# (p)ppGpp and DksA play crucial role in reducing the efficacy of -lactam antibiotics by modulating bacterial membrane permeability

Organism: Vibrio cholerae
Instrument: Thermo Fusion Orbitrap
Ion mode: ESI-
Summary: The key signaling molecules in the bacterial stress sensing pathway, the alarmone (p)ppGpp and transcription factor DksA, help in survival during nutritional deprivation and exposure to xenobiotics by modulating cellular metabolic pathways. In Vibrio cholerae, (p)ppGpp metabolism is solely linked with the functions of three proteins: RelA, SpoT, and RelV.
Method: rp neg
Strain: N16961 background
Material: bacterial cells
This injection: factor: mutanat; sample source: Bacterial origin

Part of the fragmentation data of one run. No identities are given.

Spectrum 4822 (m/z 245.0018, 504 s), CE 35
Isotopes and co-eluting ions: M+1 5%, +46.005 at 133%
[63.9113,10]
[110.0384,12]
[154.9925,13]
[180.9891,98]
[204.9893,100]
[211.8162,12]
[224.9956,19]
[245.0033,15]

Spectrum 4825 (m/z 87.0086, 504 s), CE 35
[51.0397,81]
[69.9795,100]
[69.9816,83]
[75.0688,80]

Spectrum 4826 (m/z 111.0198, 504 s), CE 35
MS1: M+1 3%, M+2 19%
[58.5513,50]
[78.9587,59]
[94.7948,65]
[100.8307,51]
[101.8006,50]
[105.8065,58]
[111.0196,100]

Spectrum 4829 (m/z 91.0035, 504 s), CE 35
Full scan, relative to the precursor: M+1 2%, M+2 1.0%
[50.2030,93]
[50.8317,97]
[51.3151,100]
[53.7027,88]
[56.9537,88]
[64.6219,89]
[66.4718,89]

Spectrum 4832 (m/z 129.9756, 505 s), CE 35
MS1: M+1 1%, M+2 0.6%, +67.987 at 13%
[53.4651,1]
[61.9881,100]

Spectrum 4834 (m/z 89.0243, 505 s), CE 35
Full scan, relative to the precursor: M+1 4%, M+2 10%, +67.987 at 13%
[54.0280,19]
[60.5269,18]
[76.5981,18]
[80.9112,18]
[89.0242,100]

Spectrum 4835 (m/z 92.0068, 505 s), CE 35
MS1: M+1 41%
[50.5785,100]
[51.9836,99]
[77.5495,98]

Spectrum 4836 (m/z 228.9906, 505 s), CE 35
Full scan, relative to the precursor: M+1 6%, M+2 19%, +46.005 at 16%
[54.0400,7]
[68.9953,20]
[92.9276,12]
[92.9955,100]
[112.9852,31]
[132.9806,9]
[142.9919,17]
[159.0068,8]
[208.9839,27]
[226.7761,8]

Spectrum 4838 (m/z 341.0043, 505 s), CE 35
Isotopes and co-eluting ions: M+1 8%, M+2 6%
[61.9879,15]
[123.0827,5]
[146.9653,7]
[166.9911,7]
[216.9890,100]
[232.9835,5]
[236.9955,54]
[257.0016,13]
[277.0075,5]
[327.0609,4]

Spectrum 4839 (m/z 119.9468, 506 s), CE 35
[61.9881,100]
[77.9671,5]
[81.1064,5]
[107.9386,5]

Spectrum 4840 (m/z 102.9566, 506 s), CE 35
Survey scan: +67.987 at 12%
[50.9155,76]
[58.0099,100]
[59.0516,87]
[63.9967,85]

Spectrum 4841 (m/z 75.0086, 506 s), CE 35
[51.9459,22]
[57.4322,20]
[70.1548,24]
[75.0084,100]

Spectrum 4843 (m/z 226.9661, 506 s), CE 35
[52.9911,13]
[86.9933,16]
[92.9953,41]
[97.0184,10]
[102.9882,44]
[130.9833,100]
[142.9924,46]
[158.9780,39]
[162.9529,9]
[162.9982,21]

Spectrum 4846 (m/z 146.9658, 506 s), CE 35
[61.9881,100]

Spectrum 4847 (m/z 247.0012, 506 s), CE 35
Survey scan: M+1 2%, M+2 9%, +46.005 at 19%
[68.9955,89]
[92.9955,100]
[93.8779,13]
[94.9944,26]
[108.8472,14]
[112.9851,57]
[113.0015,55]
[176.9977,65]
[238.2128,13]

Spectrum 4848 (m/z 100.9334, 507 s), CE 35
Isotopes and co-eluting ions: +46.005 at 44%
[51.3764,76]
[55.2921,88]
[55.9683,95]
[56.6743,79]
[62.2757,80]
[62.3160,87]
[63.6465,70]
[75.2346,100]
[79.7367,78]
[92.9891,81]

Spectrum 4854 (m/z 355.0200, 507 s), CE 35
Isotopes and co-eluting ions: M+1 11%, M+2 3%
[61.9880,23]
[116.9953,13]
[154.9923,13]
[190.9924,93]
[198.8640,13]
[204.9890,34]
[210.9986,100]
[231.0049,94]
[251.0107,40]
[270.9826,16]

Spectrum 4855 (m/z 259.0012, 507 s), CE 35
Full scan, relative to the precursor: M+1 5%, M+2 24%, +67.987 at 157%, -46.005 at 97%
[58.9585,13]
[61.9878,35]
[62.9813,11]
[102.9485,100]
[120.1399,11]
[146.9381,54]
[154.9922,84]
[174.9980,33]
[218.0111,13]
[224.1493,10]

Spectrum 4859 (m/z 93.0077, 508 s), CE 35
[53.9858,78]
[54.0007,77]
[56.9334,87]
[58.9519,83]
[68.0040,87]
[79.1110,87]
[80.9969,100]
[81.1013,83]
[85.8995,82]
[89.9710,78]

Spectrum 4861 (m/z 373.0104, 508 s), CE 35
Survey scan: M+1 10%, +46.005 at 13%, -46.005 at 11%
[146.9608,9]
[150.0059,9]
[150.0128,9]
[174.9555,14]
[178.9921,10]
[204.9895,11]
[228.9890,100]
[248.9953,75]
[269.0016,28]
[289.0078,8]

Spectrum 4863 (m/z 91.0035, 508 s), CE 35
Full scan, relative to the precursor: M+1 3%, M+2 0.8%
[53.2527,77]
[53.5367,100]
[59.5222,74]
[66.2680,75]
[75.4094,74]

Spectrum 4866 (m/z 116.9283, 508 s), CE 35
[56.8894,4]
[59.9058,5]
[73.0290,13]
[99.9255,100]
[99.9634,4]
[100.9254,7]
[116.9282,62]

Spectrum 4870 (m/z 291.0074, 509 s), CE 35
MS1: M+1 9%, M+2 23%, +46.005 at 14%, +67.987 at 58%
[92.9952,12]
[116.9952,29]
[166.9926,44]
[186.9986,100]
[207.0052,40]
[230.9885,12]
[285.3091,7]

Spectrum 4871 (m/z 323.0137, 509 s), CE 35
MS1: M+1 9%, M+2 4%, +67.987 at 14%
[53.9138,10]
[61.9881,64]
[102.9566,12]
[111.0205,9]
[119.9465,43]
[178.9923,100]
[192.9886,31]
[198.9986,95]
[219.0049,84]
[239.0108,12]

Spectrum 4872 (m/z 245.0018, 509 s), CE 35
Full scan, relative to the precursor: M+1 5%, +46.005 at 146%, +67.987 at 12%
[51.9349,14]
[61.9879,36]
[85.0355,20]
[180.9891,100]
[204.9891,95]

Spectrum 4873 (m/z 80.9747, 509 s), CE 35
[52.5012,95]
[54.9964,92]
[55.1254,100]
[57.5660,89]
[60.3129,95]
[71.8944,94]
[73.3533,97]

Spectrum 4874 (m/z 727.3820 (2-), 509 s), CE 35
[61.9879,14]
[116.0713,14]
[127.0509,17]
[146.9655,20]
[547.2833,19]
[690.3622,14]
[705.3676,40]
[705.8711,36]
[727.3819,100]
[1324.5809,18]

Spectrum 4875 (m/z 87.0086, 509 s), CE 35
[51.3326,100]

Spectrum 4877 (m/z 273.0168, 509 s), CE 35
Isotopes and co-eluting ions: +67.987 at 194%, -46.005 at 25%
[61.9880,58]
[92.9952,100]
[102.8935,27]
[105.8807,26]
[116.9951,40]
[128.9951,55]
[142.9919,34]
[149.0013,43]
[169.0077,71]
[199.7744,26]

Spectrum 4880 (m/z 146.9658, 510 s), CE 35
[61.9881,100]

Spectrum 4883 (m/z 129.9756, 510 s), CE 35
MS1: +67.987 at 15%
[61.9881,100]

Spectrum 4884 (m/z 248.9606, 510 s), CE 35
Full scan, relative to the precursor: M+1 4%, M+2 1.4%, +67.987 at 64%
[52.0682,3]
[92.9194,4]
[112.9853,100]
[129.8515,4]
[136.9090,3]
[152.8549,3]
[170.0150,3]
[239.1707,3]

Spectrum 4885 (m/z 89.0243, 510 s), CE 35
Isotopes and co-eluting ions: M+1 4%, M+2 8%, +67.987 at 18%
[50.2137,19]
[56.5693,17]
[58.5166,17]
[59.9749,20]
[65.7618,18]
[69.2791,16]
[73.2380,15]
[87.5130,18]
[89.0242,100]

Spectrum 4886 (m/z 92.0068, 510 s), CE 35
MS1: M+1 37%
[56.2424,93]
[60.3339,100]
[67.5329,89]

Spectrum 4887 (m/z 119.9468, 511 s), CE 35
[52.2264,4]
[61.9881,100]
[71.6159,5]
[71.8200,5]
[81.9483,5]
[86.5977,4]
[87.2372,5]
[90.5038,4]

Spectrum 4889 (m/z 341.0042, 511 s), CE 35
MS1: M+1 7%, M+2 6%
[61.9880,14]
[87.0010,4]
[146.9657,6]
[166.9923,6]
[216.9892,100]
[236.9954,66]
[257.0020,11]
[280.9858,6]
[284.8566,3]
[285.2522,4]

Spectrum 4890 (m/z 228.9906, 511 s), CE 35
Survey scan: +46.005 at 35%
[63.9741,14]
[68.9953,39]
[92.9275,30]
[92.9955,100]
[112.9855,64]
[132.9809,28]
[142.9919,26]
[180.9891,17]
[199.9031,13]
[208.9842,23]

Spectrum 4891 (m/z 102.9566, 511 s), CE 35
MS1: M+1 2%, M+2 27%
[51.9657,99]
[54.1127,97]
[76.2463,100]
[84.9411,80]
[87.3529,91]

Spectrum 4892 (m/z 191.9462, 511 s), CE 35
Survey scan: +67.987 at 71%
[51.0014,8]
[53.0364,8]
[61.9881,100]
[63.9045,8]
[99.1054,9]
[150.0363,8]
[151.8080,8]
[186.9132,8]

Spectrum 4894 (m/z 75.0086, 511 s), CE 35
[58.0131,36]
[58.5992,32]
[62.5729,30]
[75.0082,100]

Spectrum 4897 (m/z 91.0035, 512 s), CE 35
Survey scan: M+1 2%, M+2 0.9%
[50.5143,81]
[73.9231,100]
[80.0844,89]

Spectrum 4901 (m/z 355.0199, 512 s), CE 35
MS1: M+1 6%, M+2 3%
[61.9879,19]
[150.9464,18]
[190.9924,84]
[204.9893,56]
[210.9984,100]
[231.0046,97]
[248.9796,14]
[251.0107,29]
[270.9808,26]
[271.0165,12]

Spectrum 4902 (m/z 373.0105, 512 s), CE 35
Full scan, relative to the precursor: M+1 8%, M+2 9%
[54.0208,5]
[146.9606,7]
[174.9557,10]
[178.9925,11]
[198.2125,5]
[228.9891,100]
[248.9953,77]
[249.2168,5]
[269.0015,34]
[289.0081,8]

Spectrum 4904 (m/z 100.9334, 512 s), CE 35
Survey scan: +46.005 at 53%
[51.3527,75]
[61.2836,81]
[66.9966,100]
[67.9819,87]
[73.2528,71]
[83.5104,74]

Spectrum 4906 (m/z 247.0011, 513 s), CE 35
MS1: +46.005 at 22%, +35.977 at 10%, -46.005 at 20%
[61.9881,36]
[68.9954,86]
[92.9953,96]
[94.9945,74]
[112.9853,67]
[113.0015,57]
[176.9977,100]
[224.1457,41]

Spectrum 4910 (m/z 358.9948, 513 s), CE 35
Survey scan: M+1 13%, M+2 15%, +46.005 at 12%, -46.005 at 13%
[61.9878,4]
[92.9953,10]
[100.1357,5]
[152.1960,5]
[254.9860,100]
[269.8970,5]
[274.9924,19]
[304.2981,6]
[318.9822,6]
[330.1349,5]

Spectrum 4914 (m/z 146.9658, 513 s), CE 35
[61.9881,100]

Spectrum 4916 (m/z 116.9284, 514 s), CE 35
[52.0731,6]
[55.9219,5]
[57.9212,5]
[72.8774,5]
[73.0290,11]
[73.8997,5]
[99.9255,100]
[100.9255,6]
[116.9282,70]

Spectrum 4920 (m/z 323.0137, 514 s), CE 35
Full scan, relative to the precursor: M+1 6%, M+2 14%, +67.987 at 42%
[54.0458,10]
[61.9881,46]
[119.9467,46]
[178.9922,100]
[192.9892,65]
[198.9986,85]
[219.0047,61]
[239.0114,18]
[258.9812,12]
[262.9944,11]

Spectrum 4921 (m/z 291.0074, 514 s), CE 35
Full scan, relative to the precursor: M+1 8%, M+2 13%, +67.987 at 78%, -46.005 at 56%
[92.9954,15]
[94.9997,7]
[116.9952,25]
[166.9924,51]
[175.8865,6]
[182.9748,7]
[186.9985,100]
[207.0050,44]
[209.7572,8]
[230.9886,12]

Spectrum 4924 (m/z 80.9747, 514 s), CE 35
[51.0623,84]
[69.4358,100]
[77.2879,90]

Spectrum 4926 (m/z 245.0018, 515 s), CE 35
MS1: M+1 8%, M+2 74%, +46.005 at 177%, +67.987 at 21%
[51.9272,14]
[57.9874,14]
[61.9880,23]
[68.9954,25]
[75.9130,13]
[108.9704,14]
[180.9888,77]
[204.9892,100]
[224.9949,16]
[236.8396,14]

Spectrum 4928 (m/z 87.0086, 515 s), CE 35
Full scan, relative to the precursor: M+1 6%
[50.0120,100]
[54.1103,91]
[59.4716,90]
[60.1692,97]
[68.0360,98]

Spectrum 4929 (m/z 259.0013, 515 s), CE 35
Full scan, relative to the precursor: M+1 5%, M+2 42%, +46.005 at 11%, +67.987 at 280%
[58.9587,14]
[61.9880,24]
[102.9485,69]
[146.9384,49]
[146.9612,9]
[149.9947,9]
[150.0015,13]
[150.0079,14]
[154.9924,54]
[174.9986,100]

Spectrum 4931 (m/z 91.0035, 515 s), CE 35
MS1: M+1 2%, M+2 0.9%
[50.3223,95]
[53.4254,100]
[55.6745,96]
[57.4635,86]
[59.0133,100]
[77.2576,88]
[83.4281,87]
[85.8427,89]

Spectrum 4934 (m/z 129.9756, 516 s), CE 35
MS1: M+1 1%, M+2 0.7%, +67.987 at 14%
[61.9881,100]
[99.6509,1]

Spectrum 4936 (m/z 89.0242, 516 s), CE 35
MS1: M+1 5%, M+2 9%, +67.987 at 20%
[60.3899,16]
[60.7608,18]
[81.4262,19]
[89.0240,100]

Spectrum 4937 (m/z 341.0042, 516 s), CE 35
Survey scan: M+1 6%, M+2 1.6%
[61.9881,14]
[141.8351,3]
[146.9656,4]
[149.1482,3]
[166.9919,6]
[216.9892,100]
[232.9846,4]
[236.9953,72]
[257.0018,15]
[260.9800,3]

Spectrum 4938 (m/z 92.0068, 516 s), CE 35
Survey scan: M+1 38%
[52.6732,88]
[56.3293,95]
[59.1265,83]
[64.5867,100]
[74.7592,91]
[84.1423,80]
[85.5643,78]

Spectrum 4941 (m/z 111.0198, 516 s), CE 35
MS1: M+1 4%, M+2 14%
[71.0134,49]
[79.9571,71]
[111.0196,100]

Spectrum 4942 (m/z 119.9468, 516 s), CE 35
[61.9881,100]
[75.0165,5]
[78.0967,5]
[106.8698,4]
[106.8871,5]
[108.9938,6]

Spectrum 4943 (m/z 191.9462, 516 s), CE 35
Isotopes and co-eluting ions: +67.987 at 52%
[54.9765,9]
[61.9881,100]
[76.0474,10]
[79.9001,10]
[89.9194,9]
[157.1897,10]

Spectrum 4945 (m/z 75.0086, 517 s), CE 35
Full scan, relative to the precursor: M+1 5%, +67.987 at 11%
[56.3599,23]
[64.8246,23]
[67.0121,22]
[67.0964,25]
[70.2318,25]
[75.0083,100]

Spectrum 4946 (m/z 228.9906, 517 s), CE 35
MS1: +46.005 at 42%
[61.9458,22]
[68.9954,39]
[85.9669,21]
[92.9277,39]
[92.9954,100]
[108.9902,54]
[112.9851,57]
[142.9918,31]
[150.0082,23]
[208.9836,39]

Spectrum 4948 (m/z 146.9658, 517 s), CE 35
[61.9881,100]

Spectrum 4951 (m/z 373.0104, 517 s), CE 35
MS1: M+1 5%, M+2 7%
[61.9879,12]
[174.9556,13]
[178.9924,8]
[198.9984,7]
[228.9891,100]
[241.1850,5]
[248.9954,88]
[269.0016,30]
[272.9800,6]
[289.0078,12]

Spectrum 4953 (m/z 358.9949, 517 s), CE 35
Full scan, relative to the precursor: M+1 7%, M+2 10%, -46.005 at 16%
[61.9880,4]
[79.9384,4]
[85.9587,4]
[92.9953,13]
[139.0753,4]
[204.9892,7]
[239.8312,5]
[254.9860,100]
[274.9923,14]
[335.7481,4]

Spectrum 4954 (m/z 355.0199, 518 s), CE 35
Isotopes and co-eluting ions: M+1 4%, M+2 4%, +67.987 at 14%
[61.9879,20]
[92.9954,15]
[190.9921,62]
[204.9890,79]
[210.9984,95]
[220.9837,16]
[231.0052,100]
[251.0110,31]
[270.9807,29]
[271.0177,13]

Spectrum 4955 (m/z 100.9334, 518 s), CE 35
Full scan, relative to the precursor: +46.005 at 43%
[50.0382,80]
[54.7256,96]
[73.5901,99]
[82.0468,94]
[83.2284,100]
[96.2536,89]

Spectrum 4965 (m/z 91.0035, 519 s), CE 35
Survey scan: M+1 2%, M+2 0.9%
[53.3391,79]
[55.2607,100]
[64.1614,82]
[64.5955,82]
[67.7800,89]

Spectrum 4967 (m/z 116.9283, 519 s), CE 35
[73.0290,13]
[99.9255,100]
[108.8574,4]
[116.9283,72]

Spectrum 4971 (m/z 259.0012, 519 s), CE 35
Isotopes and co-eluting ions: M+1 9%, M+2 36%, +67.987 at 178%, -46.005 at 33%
[58.9586,17]
[61.9879,34]
[102.9486,71]
[121.0820,10]
[146.9384,49]
[154.9923,80]
[174.9985,100]
[191.9454,17]
[221.9826,9]

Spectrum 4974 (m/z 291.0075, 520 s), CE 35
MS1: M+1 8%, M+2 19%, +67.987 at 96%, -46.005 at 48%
[64.0933,9]
[92.9953,8]
[116.9955,35]
[159.9560,8]
[166.9922,61]
[180.9895,9]
[186.9985,100]
[204.9893,8]
[207.0047,42]
[230.9884,16]

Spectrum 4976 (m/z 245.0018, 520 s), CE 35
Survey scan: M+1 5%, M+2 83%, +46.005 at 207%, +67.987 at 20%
[59.0863,20]
[61.9880,44]
[67.0247,20]
[116.9955,22]
[180.9893,100]
[181.8593,21]
[204.9892,65]

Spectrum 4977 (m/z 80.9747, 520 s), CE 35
[50.3409,100]
[51.7879,95]

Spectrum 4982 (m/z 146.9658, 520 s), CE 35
[61.9881,100]

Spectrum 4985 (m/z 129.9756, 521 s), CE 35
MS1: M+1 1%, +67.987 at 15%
[61.9881,100]

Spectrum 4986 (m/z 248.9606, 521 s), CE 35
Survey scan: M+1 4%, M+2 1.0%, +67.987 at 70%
[91.0969,3]
[92.9194,4]
[112.9853,100]
[118.9919,3]
[131.9243,3]
[136.9092,4]
[228.9884,3]

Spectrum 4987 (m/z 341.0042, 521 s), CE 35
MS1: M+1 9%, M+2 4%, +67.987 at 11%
[61.9881,14]
[67.0931,3]
[146.9656,5]
[166.9922,6]
[177.9957,3]
[216.9892,100]
[232.9838,5]
[236.9954,73]
[257.0017,17]
[280.9861,5]

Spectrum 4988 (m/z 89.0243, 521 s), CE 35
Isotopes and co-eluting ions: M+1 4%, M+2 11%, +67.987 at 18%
[50.7259,15]
[72.0483,15]
[76.8525,17]
[80.3335,15]
[89.0241,100]

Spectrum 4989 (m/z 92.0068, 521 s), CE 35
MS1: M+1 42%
[51.1118,87]
[51.1187,91]
[62.4151,93]
[71.0821,86]
[72.2823,85]
[76.4079,100]
[77.1938,87]
[83.8003,92]

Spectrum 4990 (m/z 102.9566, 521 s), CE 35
[57.0344,90]
[58.2583,85]
[59.1693,75]
[61.5776,69]
[62.3297,74]
[64.5008,87]
[67.9229,85]
[73.5485,100]
[79.0835,74]

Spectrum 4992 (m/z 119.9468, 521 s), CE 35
[56.3121,5]
[61.2228,4]
[61.9881,100]
[64.6784,5]
[68.0121,4]
[69.3983,4]
[112.3943,5]

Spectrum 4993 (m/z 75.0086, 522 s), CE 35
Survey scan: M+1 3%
[54.8683,28]
[56.4068,27]
[64.1656,30]
[68.9890,28]
[75.0083,100]

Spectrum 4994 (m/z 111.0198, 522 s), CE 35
[61.0166,47]
[71.0738,46]
[79.9569,76]
[111.0195,100]

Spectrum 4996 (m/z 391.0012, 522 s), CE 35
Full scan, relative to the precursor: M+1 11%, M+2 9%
[61.9880,16]
[102.9564,7]
[119.9467,21]
[183.9863,4]
[198.0548,4]
[216.9895,32]
[244.9842,4]
[266.9861,100]
[286.9922,34]
[306.9991,7]

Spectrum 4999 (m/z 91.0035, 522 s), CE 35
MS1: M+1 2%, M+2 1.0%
[56.2385,64]
[61.2352,71]
[71.2681,71]
[72.0454,100]
[76.1287,87]
[89.0186,75]

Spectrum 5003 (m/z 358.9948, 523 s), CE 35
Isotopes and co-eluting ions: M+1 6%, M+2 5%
[61.9880,5]
[92.9955,12]
[170.9872,3]
[204.9886,4]
[232.9832,4]
[254.9861,100]
[255.9896,3]
[274.9921,19]
[294.9985,3]
[318.9821,3]

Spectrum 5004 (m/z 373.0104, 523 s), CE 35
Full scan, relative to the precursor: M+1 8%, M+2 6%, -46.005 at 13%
[61.9879,10]
[146.9606,7]
[174.9559,8]
[178.9919,8]
[198.9986,4]
[228.9891,100]
[242.9863,4]
[248.9954,83]
[269.0016,35]
[289.0079,7]

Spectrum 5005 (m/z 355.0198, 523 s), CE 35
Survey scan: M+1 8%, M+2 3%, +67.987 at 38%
[61.9880,14]
[140.9953,14]
[190.9922,58]
[204.9894,77]
[210.9986,100]
[224.9960,15]
[231.0052,89]
[251.0107,30]
[270.9809,23]
[294.9997,10]

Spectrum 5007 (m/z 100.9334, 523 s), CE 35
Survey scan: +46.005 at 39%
[51.2923,80]
[51.8890,96]
[55.7169,100]
[56.3505,90]
[73.2017,81]
[82.8408,90]
[88.2211,87]
[89.9616,83]

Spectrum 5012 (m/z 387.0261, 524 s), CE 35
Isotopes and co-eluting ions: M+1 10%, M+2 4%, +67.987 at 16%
[61.9879,32]
[202.9923,34]
[216.9891,54]
[222.9985,100]
[236.9953,13]
[243.0048,62]
[254.9864,22]
[263.0104,45]
[282.9812,47]
[283.0175,27]

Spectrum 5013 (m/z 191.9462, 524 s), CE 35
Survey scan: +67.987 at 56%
[50.0717,10]
[61.9881,100]
[63.7509,8]
[157.3099,8]
[179.5226,9]

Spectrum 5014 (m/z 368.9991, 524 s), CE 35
[164.9268,64]
[174.9558,27]
[178.9925,60]
[198.9987,24]
[205.0081,48]
[216.9891,87]
[225.0142,27]
[244.9842,87]
[264.9903,100]
[284.9965,48]

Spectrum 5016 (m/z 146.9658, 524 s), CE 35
[61.9881,100]

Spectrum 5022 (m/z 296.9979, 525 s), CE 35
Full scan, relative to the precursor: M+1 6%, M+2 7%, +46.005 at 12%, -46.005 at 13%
[61.0866,3]
[68.9955,100]
[92.9275,6]
[112.9853,78]
[142.9921,7]
[144.9915,5]
[162.9985,6]
[170.8931,3]
[183.0118,30]
[184.0198,4]

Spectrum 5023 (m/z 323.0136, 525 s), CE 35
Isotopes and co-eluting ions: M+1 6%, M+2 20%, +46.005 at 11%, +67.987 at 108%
[61.9881,48]
[119.9466,41]
[130.9922,28]
[178.9922,55]
[192.9891,100]
[198.9985,76]
[219.0048,51]
[239.0113,32]
[256.9840,14]
[282.9814,16]

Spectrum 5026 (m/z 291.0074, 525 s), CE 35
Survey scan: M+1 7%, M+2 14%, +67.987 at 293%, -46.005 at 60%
[92.9955,17]
[116.9951,46]
[166.9922,58]
[180.9886,28]
[186.9983,100]
[187.8212,11]
[207.0049,26]
[210.9812,11]
[223.0948,23]
[230.9514,11]

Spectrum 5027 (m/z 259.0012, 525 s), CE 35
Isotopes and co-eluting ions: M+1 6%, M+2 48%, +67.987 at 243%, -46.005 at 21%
[58.9586,23]
[61.9880,35]
[78.0117,11]
[87.0412,11]
[102.9484,100]
[113.9196,11]
[146.9382,58]
[154.9923,60]
[174.9985,37]
[191.9459,14]

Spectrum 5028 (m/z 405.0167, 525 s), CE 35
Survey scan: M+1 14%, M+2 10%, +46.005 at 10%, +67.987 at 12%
[61.9879,13]
[152.9847,5]
[220.9109,5]
[231.0046,6]
[240.9891,100]
[254.9860,8]
[260.9952,77]
[281.0015,48]
[300.9902,5]
[301.0079,17]

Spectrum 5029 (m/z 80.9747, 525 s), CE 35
[50.4242,76]
[56.9697,89]
[61.3088,84]
[69.7316,100]

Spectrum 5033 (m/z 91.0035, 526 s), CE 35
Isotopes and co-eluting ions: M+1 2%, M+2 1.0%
[51.3334,87]
[57.8175,92]
[62.4895,91]
[63.4797,100]
[67.0669,85]
[81.9146,98]

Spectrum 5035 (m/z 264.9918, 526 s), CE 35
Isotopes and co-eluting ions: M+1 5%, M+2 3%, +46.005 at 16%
[61.9881,13]
[68.9955,100]
[96.9597,4]
[112.9853,76]
[129.9758,1]
[130.9922,16]
[179.0751,2]
[194.9881,6]
[198.0481,2]
[219.8453,3]

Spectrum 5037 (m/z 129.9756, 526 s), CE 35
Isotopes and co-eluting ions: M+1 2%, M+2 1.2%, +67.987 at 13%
[55.0168,1]
[61.9881,100]

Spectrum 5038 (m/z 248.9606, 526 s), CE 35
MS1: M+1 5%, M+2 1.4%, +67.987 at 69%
[92.9195,5]
[96.9705,3]
[112.9853,100]
[116.9956,3]
[121.1572,3]
[136.9095,3]
[179.0532,3]

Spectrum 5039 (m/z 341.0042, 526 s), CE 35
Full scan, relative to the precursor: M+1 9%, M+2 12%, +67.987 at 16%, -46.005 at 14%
[61.9881,22]
[146.9653,6]
[166.9921,7]
[214.9928,5]
[216.9891,100]
[232.9839,10]
[236.9955,70]
[252.9896,5]
[257.0013,17]
[280.9850,6]

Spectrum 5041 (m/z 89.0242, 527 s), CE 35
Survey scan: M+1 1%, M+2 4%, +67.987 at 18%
[56.0792,16]
[60.9320,17]
[77.9321,17]
[89.0242,100]

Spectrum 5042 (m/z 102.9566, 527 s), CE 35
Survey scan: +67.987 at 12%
[51.1898,99]
[52.1169,91]
[52.2493,91]
[53.7443,80]
[59.0134,100]

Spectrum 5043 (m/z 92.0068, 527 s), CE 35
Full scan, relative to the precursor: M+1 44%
[54.9883,94]
[56.8490,99]
[70.2690,100]

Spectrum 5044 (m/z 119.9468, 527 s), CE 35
[50.5071,4]
[51.9696,5]
[56.4112,4]
[61.9881,100]
[67.6337,5]
[74.8238,4]
[80.2813,4]
[92.3384,4]
[97.1665,5]
[107.5565,5]

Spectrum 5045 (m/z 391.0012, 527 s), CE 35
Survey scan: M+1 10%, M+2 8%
[61.9881,14]
[102.9563,4]
[116.9952,4]
[119.9467,14]
[129.9753,5]
[216.9891,41]
[244.9837,3]
[266.9861,100]
[286.9921,35]
[306.9982,12]

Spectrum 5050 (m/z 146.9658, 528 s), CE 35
[61.9881,100]

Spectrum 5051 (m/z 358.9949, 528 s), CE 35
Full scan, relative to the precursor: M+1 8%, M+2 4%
[61.9879,5]
[92.9955,10]
[204.9892,8]
[223.0950,3]
[232.9838,4]
[254.9861,100]
[267.7216,2]
[274.9923,19]
[299.1649,2]
[318.9830,3]

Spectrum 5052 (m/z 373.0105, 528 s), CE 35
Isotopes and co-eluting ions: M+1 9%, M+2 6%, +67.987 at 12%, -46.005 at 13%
[61.9879,10]
[174.9557,5]
[178.9919,7]
[198.9982,5]
[220.9846,5]
[228.9892,100]
[242.9857,4]
[248.9954,87]
[269.0016,43]
[289.0083,6]

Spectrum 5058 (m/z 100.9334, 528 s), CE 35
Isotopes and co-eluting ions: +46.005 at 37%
[51.1026,89]
[56.4392,96]
[61.9088,82]
[63.9267,98]
[76.1254,100]

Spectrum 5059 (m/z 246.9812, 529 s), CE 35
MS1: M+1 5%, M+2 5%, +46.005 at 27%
[92.9952,7]
[130.9922,100]
[176.9977,9]
[180.9890,23]
[246.9811,20]

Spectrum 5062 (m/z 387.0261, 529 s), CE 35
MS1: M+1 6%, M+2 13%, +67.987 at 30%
[61.9879,38]
[202.9922,39]
[216.9896,81]
[222.9985,100]
[236.9957,18]
[243.0050,62]
[254.9859,28]
[263.0108,46]
[282.9812,54]
[302.9878,19]

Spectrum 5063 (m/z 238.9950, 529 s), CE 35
[92.9954,16]
[102.9565,100]
[114.0782,9]
[132.9903,17]
[133.0581,9]
[154.9922,19]
[170.9868,18]
[201.0009,9]
[202.7673,8]
[227.8197,8]
